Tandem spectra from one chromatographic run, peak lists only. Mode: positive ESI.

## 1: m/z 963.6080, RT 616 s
184.0742 9
261.2227 8
337.2727 10
338.2804 14
339.2862 11
340.2924 14
599.5078 9
601.5139 8
618.5161 6
619.5181 7
683.3618 29
684.3770 8
685.3739 15
801.5530 11
959.6555 21
959.7653 6
960.6616 32
960.7684 10
961.6759 63
963.6030 999

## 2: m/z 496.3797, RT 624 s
188.1065 87
216.1380 184
217.1275 23
217.1382 24
218.1199 33
234.1485 194
235.1519 37
270.3149 20
493.5549 22
494.5667 999

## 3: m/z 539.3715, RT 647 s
165.0900 29
259.1670 26
264.2690 999
265.2698 186
266.2751 36
282.2807 230
283.2823 48
296.2949 32
300.2904 27
520.5066 41
536.5803 25
537.3873 23
537.5710 23
539.3719 466

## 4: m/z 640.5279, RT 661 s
124.0858 53
125.0778 18
140.0702 30
283.2646 33
318.2820 20
339.2852 27
362.3059 324
363.3102 119
638.5925 21
640.5287 999

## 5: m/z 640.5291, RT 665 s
140.0702 16
264.2683 9
283.2638 8
318.2808 10
362.3066 365
363.3110 97
364.3059 10
637.4843 7
640.5286 999

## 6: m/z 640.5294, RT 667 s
140.0710 18
264.2706 22
265.2739 8
283.2674 13
362.3062 392
363.3103 88
364.3141 13
637.4763 17
640.5292 999

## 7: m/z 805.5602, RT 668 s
86.1005 21
125.0007 22
146.9817 26
184.0735 999
185.0773 50
527.3366 45
619.4736 22
621.4933 31
623.5005 28
637.4827 88
638.4790 59
745.4808 52
802.5368 40
802.8909 41
803.5588 43
805.5623 301

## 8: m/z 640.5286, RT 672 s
301.2135 28
335.2625 24
337.2739 72
362.3070 306
363.3134 71
620.6326 25
637.4803 886
638.3971 26
638.4866 419
638.6129 27
640.5291 999

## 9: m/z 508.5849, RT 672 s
241.1450 38
254.2510 38
256.1729 43
256.2646 32
282.2799 58
506.5234 52
506.5665 71
508.5808 999

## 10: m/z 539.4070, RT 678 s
149.0977 15
154.0967 16
165.0905 30
252.2697 12
264.2339 13
264.2695 178
265.2717 54
282.2791 78
283.2843 23
296.2954 40
300.2887 20
536.5765 41
537.2517 12
537.5751 22
539.4082 999

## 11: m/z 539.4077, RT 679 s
149.0968 34
151.0996 18
165.0930 28
264.2697 282
265.2748 50
282.2811 85
283.2863 33
284.2942 34
296.2966 48
300.2906 24
520.5122 20
536.5816 97
537.2614 30
537.5118 18
537.5752 54
537.6190 23
539.4072 999

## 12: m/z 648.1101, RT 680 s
252.2702 103
264.2683 999
265.2729 180
282.2823 150
283.2795 38
320.3323 239
321.3418 59
338.3408 38
341.3055 34
380.2509 40
429.2791 36
447.2975 53
496.8300 39
505.3395 42
621.4250 46
632.6349 83
645.5450 205
646.5436 172
648.1052 665

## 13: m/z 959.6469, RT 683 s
117.0894 25
186.1231 26
359.2098 22
389.2477 23
475.2857 34
505.3308 31
533.3208 22
563.3721 31
591.3691 35
621.4168 24
649.4171 37
679.4365 26
707.4531 45
737.4938 22
765.4902 32
789.5701 34
955.7275 24
956.6273 24
956.6943 29
956.7576 44
957.1603 33
957.6621 51
957.7540 41
959.6406 999

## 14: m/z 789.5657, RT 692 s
173.1174 24
184.0746 262
185.0770 20
186.0822 24
187.0363 21
195.0957 73
489.3560 90
491.3760 29
511.3412 211
512.3455 57
513.3633 17
595.4768 40
596.4884 20
617.4565 59
618.4620 24
649.5157 23
747.4986 29
786.5123 28
786.5833 24
787.6023 36
789.5668 999

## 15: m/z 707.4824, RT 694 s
184.0736 164
608.3978 48
639.4995 999
640.4993 442
641.5068 93
705.5361 46

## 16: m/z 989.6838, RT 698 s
87.0450 38
99.0806 36
707.4577 46
823.5516 43
853.5839 38
987.2131 48
987.6938 53
989.6786 999

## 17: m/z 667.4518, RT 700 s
311.2979 53
467.3123 42
664.4263 42
664.4690 39
664.6110 38
667.4528 999

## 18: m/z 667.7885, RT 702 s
264.2700 147
283.2617 87
409.2748 105
665.4203 107
667.7872 999

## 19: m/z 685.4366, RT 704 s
683.5254 6
685.4365 999

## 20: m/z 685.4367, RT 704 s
685.4371 999
685.5300 6

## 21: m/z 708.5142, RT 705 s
184.0736 29
439.2029 133
440.2052 34
495.2665 706
496.2698 230
497.2748 52
551.3295 978
552.3331 361
553.3348 83
607.3915 999
608.3972 467
609.3989 106
644.5979 53
663.4550 900
664.4591 474
665.4619 104

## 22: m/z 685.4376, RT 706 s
685.4379 999

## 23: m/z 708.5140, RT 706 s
439.2050 139
440.2080 34
495.2674 727
496.2717 218
497.2773 31
551.3305 971
552.3350 368
553.3378 65
607.3924 999
608.3948 440
609.4020 73
663.4551 850
664.4598 461
665.4633 91
708.5118 24

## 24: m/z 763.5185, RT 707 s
98.0720 22
101.0716 999
102.0735 50
184.0737 772
185.0762 105
186.0788 33
760.5764 56
761.5889 37

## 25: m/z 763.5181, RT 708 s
101.0719 999
102.0742 41
124.9999 25
184.0740 753
185.0759 105
186.0767 29
760.5836 63
761.5814 38

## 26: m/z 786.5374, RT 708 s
105.0700 26
122.0967 42
123.0925 83
124.0875 999
125.0837 198
126.1011 29
127.0871 34
128.1083 110
129.1051 26
146.9828 105
184.0736 809
185.0773 38
495.2696 40
496.2710 22
551.3318 88
552.3331 26
577.5162 23
578.5248 25
599.4937 34
607.3909 92
608.3943 38
663.4545 78
664.4632 27
723.4877 26
724.4990 33
783.5733 105
784.4874 32
784.5838 114

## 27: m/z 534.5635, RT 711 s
264.2680 128
268.2993 56
270.3138 201
282.2770 160
296.3056 64
338.3501 59
390.3675 68
514.4607 201
515.4688 56
531.3830 63
531.5406 83
532.3983 60
532.4764 600
534.5611 999

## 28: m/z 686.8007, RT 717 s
380.2436 40
467.3149 59
505.3295 43
563.3715 58
615.4969 780
616.5038 679
617.5091 137
621.4222 54
686.8014 999

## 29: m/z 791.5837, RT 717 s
164.0082 49
184.0751 143
195.1002 76
489.3481 40
491.3737 47
511.3367 96
512.3443 39
513.3610 114
597.4870 77
619.4715 65
649.5228 59
729.4822 44
789.6211 64
791.5827 999

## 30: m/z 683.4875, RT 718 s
495.2610 44
615.4993 999
616.5029 536
617.5032 150

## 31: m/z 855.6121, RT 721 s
261.1461 292
262.1539 31
555.4147 32
556.4251 29
577.3861 224
578.3956 79
579.3914 32
595.4794 32
852.6697 39
855.6140 999

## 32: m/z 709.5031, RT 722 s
184.0772 87
495.2626 51
551.3270 40
607.3852 74
641.4229 37
641.5114 999
642.5157 484
643.5195 130
663.4523 69
705.8048 163
706.1397 167
706.4788 382
706.5516 39
706.5923 35
706.8223 147
707.1553 48
707.4858 66
707.5388 33

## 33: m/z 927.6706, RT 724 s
331.1869 21
333.2050 138
334.2080 39
595.4685 19
610.4644 15
648.4448 12
649.4441 127
650.4476 45
651.4574 15
923.6918 28
924.6653 27
925.6535 143
927.6712 999

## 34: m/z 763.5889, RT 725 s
125.0000 24
184.0736 999
185.0767 146
186.0810 38
367.2103 124
760.5862 95
761.5867 55
763.5876 188

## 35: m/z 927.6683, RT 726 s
317.2079 22
331.1853 29
333.2043 167
334.2017 31
647.4251 39
649.4451 120
650.4437 36
651.4520 35
923.6874 22
924.7050 28
925.6540 299
927.6701 999

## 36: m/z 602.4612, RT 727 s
204.1013 128
205.1062 31
261.1830 31
323.1517 81
348.1618 111
355.1430 70
404.2249 54
432.2546 36
433.2630 37
474.2982 58
516.3506 81
602.4587 999

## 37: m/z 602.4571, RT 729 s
204.1018 227
205.1061 37
322.1400 30
323.1510 54
324.1509 35
348.1613 75
355.1406 69
376.1981 44
390.2068 30
391.2263 29
405.2193 31
423.2047 43
433.2617 34
446.2633 45
460.2807 32
474.3086 29
502.3339 28
516.3382 53
572.4172 57
599.5726 33
602.4574 999

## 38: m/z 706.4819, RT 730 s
184.0724 78
438.2898 29
438.7861 44
467.3051 34
496.8383 26
525.3427 36
551.3267 37
607.3905 33
641.5134 419
642.5155 150
663.4628 35
664.4697 28
703.5483 27
706.4822 999

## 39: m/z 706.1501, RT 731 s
184.0694 35
380.2456 50
389.2468 29
409.2679 52
467.3181 51
525.3527 45
551.3250 34
641.5114 140
642.5217 67
663.4594 39
679.4647 29
706.1492 999

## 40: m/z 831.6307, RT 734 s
146.9809 32
310.2771 14
647.5098 21
649.5231 28
773.5197 23
828.3690 15
831.6345 999

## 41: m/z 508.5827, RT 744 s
506.5322 242
508.5848 999

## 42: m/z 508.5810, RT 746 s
506.5289 270
508.5828 999

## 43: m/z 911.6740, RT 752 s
283.0210 15
317.2103 46
318.2183 19
593.4742 24
594.4673 15
617.4583 38
633.4518 124
634.4604 54
908.6368 24
908.7133 27
909.6447 24
909.7156 117
911.6774 999

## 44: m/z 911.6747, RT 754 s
121.1011 13
259.2111 21
317.2117 79
318.2151 14
335.2192 14
593.4541 21
595.4679 31
617.4534 40
633.4487 138
634.4524 65
907.6939 12
908.6564 14
908.7200 16
909.5566 14
909.7039 67
911.6755 999

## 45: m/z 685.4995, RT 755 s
617.5121 999
618.5154 380
619.5222 75
683.4988 44

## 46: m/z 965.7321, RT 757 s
309.2787 25
310.2773 32
965.7268 999

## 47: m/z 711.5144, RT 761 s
643.5270 999
644.5367 386
645.5232 40
647.5675 58
648.5640 38

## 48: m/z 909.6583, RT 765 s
275.1970 10
315.1924 149
316.1974 29
597.4774 13
610.4471 14
617.4455 13
631.4340 101
632.4354 43
907.7155 31
909.6606 999

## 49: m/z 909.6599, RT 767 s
219.1701 9
275.2010 16
315.1948 161
316.1980 32
595.4761 15
609.4293 9
609.4662 11
617.4591 11
631.4328 118
632.4388 60
633.4394 25
907.6969 47
909.6594 999

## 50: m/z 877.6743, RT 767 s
309.2774 21
310.2836 16
311.2900 6
874.6556 5
877.6769 999

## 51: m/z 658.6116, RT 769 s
656.6470 52
658.6114 999

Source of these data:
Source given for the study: food metagenome
Instrument: maXis
This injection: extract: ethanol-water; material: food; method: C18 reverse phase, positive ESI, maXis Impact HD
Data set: GFOP - Food - Plate1-26;28
